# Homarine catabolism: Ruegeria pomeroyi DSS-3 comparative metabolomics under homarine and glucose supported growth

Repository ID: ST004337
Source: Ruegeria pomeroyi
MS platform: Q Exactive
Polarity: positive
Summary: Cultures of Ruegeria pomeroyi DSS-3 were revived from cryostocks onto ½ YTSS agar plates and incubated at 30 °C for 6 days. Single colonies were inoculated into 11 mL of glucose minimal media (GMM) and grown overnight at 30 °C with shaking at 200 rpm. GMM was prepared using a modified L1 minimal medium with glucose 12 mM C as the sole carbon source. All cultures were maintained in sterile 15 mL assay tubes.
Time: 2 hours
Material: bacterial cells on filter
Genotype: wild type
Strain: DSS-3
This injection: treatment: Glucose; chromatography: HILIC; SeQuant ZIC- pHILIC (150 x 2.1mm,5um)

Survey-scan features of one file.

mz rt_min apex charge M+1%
124.087 1.64 1.5e5 - -
110.072 1.64 1.4e5 - -
342.249 1.64 1.3e5 - -
294.155 1.64 1.3e5 - -
520.333 1.64 1.2e5 - -
229.107 1.64 1.1e5 - -
310.186 1.64 9.6e4 - -
125.082 1.64 9.4e4 - -
234.134 1.64 9.0e4 - -
372.259 1.64 7.8e4 - -
151.097 1.64 7.7e4 - -
126.066 1.64 7.5e4 - -
416.285 1.64 7.0e4 - -
370.244 1.64 6.3e4 - -
169.122 1.64 6.3e4 - -
127.087 1.64 6.3e4 - -
394.208 1.64 5.9e4 - -
262.165 1.64 5.2e4 - -
488.307 1.64 4.8e4 - -
400.255 1.64 4.3e4 - -
187.126 1.64 4.0e4 - -
139.112 1.64 4.0e4 - -
440.286 1.64 3.5e4 - -
317.159 1.64 3.4e4 - -
211.097 1.66 1.2e5 - -
428.212 1.66 1.0e5 - -
205.107 1.66 9.8e4 - -
200.165 1.66 8.5e4 - -
222.134 1.66 8.3e4 - -
144.138 1.66 8.1e4 - -
97.065 1.66 7.5e4 - -
398.202 1.66 7.2e4 - -
460.311 1.66 7.1e4 - -
534.275 1.66 6.1e4 - -
211.133 1.66 5.8e4 - -
564.359 1.66 5.2e4 - -
233.175 1.66 4.6e4 - -
117.091 1.66 3.4e4 - -
244.191 1.67 1.6e5 - -
416.249 1.67 9.1e4 - -
191.128 1.67 7.5e4 - -
123.117 1.67 7.3e4 - -
254.160 1.67 6.5e4 - -
111.081 1.67 5.3e4 - -
328.233 1.67 5.1e4 - -
288.290 1.67 4.9e4 - -
155.107 1.67 4.8e4 - -
169.086 1.67 4.4e4 - -
164.107 1.67 4.2e4 - -
133.086 1.67 3.9e4 - -
322.150 1.69 1.7e5 - -
180.159 1.69 1.5e5 - -
149.060 1.69 1.3e5 - -
107.071 1.69 7.1e4 - -
197.173 1.69 5.7e4 - -
173.081 1.69 5.5e4 - -
298.186 1.69 4.5e4 - -
264.144 1.69 4.3e4 - -
384.186 1.69 4.2e4 - -
105.034 1.69 4.1e4 - -
179.162 1.69 3.7e4 - -
226.180 1.70 1.6e5 - -
402.270 1.70 7.8e4 - -
358.244 1.70 7.5e4 - -
180.102 1.70 5.3e4 - -
208.154 1.70 5.0e4 - -
341.236 1.70 4.9e4 - -
304.139 1.70 4.3e4 - -
73.066 1.70 4.2e4 - -
383.400 1.70 3.4e4 - -
282.155 1.72 1.6e5 - -
282.191 1.72 1.4e5 - -
198.185 1.72 1.2e5 - -
372.223 1.72 8.7e4 - -
452.176 1.72 4.9e4 - -
218.139 1.72 3.7e4 - -
322.238 1.72 3.5e4 - -
496.348 1.72 3.1e4 - -
356.228 1.73 7.1e4 - -
326.181 1.73 6.9e4 - -
270.316 1.73 5.9e4 - -
221.170 1.73 5.5e4 - -
170.154 1.73 5.3e4 - -
350.196 1.73 2.8e4 - -
313.143 1.75 5.0e4 - -
260.186 1.75 4.1e4 - -
150.091 1.75 3.9e4 - -
161.081 1.75 3.2e4 - -
183.102 1.76 9.0e4 - -
604.245 1.76 6.2e4 - -
216.196 1.76 5.9e4 - -
186.149 1.76 5.2e4 - -
109.065 1.76 3.7e4 - -
154.123 1.76 3.6e4 - -
133.101 1.76 3.1e4 - -
182.118 1.76 2.7e4 - -
176.107 1.76 2.5e4 - -
268.175 1.78 1.2e5 - -
328.197 1.78 1.0e5 - -
210.170 1.78 8.7e4 - -
172.133 1.78 5.6e4 - -
314.217 1.78 5.6e4 - -
286.157 1.78 4.0e4 - -
157.142 1.78 3.7e4 - -
137.107 1.78 3.5e4 - -
182.154 1.78 3.2e4 - -
179.064 1.78 3.2e4 - -
356.155 1.80 3.8e4 - -
112.112 1.80 2.8e4 - -
223.154 1.80 2.7e4 - -
238.129 1.80 2.4e4 - -
158.097 1.81 4.4e4 - -
194.154 1.81 4.0e4 - -
383.104 1.81 3.7e4 - -
166.050 1.81 2.7e4 - -
196.118 1.81 2.2e4 - -
246.170 1.81 2.1e4 - -
135.102 1.83 5.8e4 - -
212.165 1.83 5.7e4 - -
310.150 1.83 4.7e4 - -
394.171 1.83 4.5e4 - -
302.185 1.83 3.9e4 - -
203.062 1.83 3.4e4 - -
165.091 1.83 2.5e4 - -
90.056 1.83 2.2e4 - -
302.196 1.84 1.2e5 - -
142.123 1.84 7.2e4 - -
134.090 1.84 5.5e4 - -
537.166 1.84 2.9e4 - -
134.097 1.84 2.7e4 - -
359.132 1.84 2.5e4 - -
495.344 1.84 2.4e4 - -
219.057 1.86 1.0e5 - -
190.032 1.86 9.9e4 - -
327.201 1.86 5.3e4 - -
140.107 1.86 4.0e4 - -
128.107 1.86 3.8e4 - -
674.505 1.86 2.6e4 - -
253.165 1.86 2.3e4 - -
182.139 1.86 2.3e4 - -
108.081 1.88 1.0e5 - -
117.055 1.88 4.9e4 - -
207.059 1.88 4.8e4 - -
165.112 1.88 4.5e4 - -
368.243 1.88 1.7e4 - -
324.166 1.89 5.9e4 - -
158.118 1.89 3.9e4 - -
153.077 1.89 2.8e4 - -
188.128 1.89 2.0e4 - -
191.031 1.91 4.8e4 - -
233.102 1.91 3.9e4 - -
388.218 1.91 2.7e4 - -
126.092 1.91 2.7e4 - -
308.134 1.91 2.7e4 - -
160.133 1.91 2.5e4 - -
351.217 1.91 2.5e4 - -
358.171 1.91 1.8e4 - -
227.201 1.91 1.8e4 - -
144.081 1.92 6.0e4 - -
189.139 1.92 2.1e4 - -
283.175 1.94 1.1e5 - -
167.107 1.94 9.6e4 - -
105.045 1.94 5.6e4 - -
273.094 1.94 4.3e4 - -
298.157 1.94 3.1e4 - -
166.098 1.94 3.0e4 - -
149.096 1.94 2.6e4 - -
196.154 1.94 2.2e4 - -
148.076 1.94 2.1e4 - -
78.956 1.94 1.8e4 - -
65.027 1.94 1.7e4 - -
143.107 1.96 1.2e5 - -
192.160 1.96 1.2e5 - -
168.102 1.96 6.2e4 - -
197.122 1.96 6.1e4 - -
125.096 1.96 5.6e4 - -
326.217 1.97 9.1e4 - -
289.128 1.97 6.0e4 - -
225.110 1.97 5.1e4 - -
408.187 1.97 3.5e4 - -
329.121 1.97 3.3e4 - -
345.116 1.97 3.1e4 - -
196.097 1.97 3.0e4 - -
209.138 1.97 2.9e4 - -
125.060 1.97 2.5e4 - -
152.095 1.97 2.4e4 - -
182.190 1.97 2.1e4 - -
67.030 1.97 2.0e4 - -
220.154 1.97 1.9e4 - -
148.106 1.97 1.9e4 - -
623.310 1.97 1.9e4 - -
112.087 1.99 1.6e5 - -
356.191 1.99 6.6e4 - -
236.113 1.99 4.8e4 - -
128.082 1.99 4.2e4 - -
130.065 1.99 3.6e4 - -
273.189 1.99 3.3e4 - -
89.108 1.99 2.8e4 - -
248.186 1.99 2.8e4 - -
115.087 1.99 2.8e4 - -
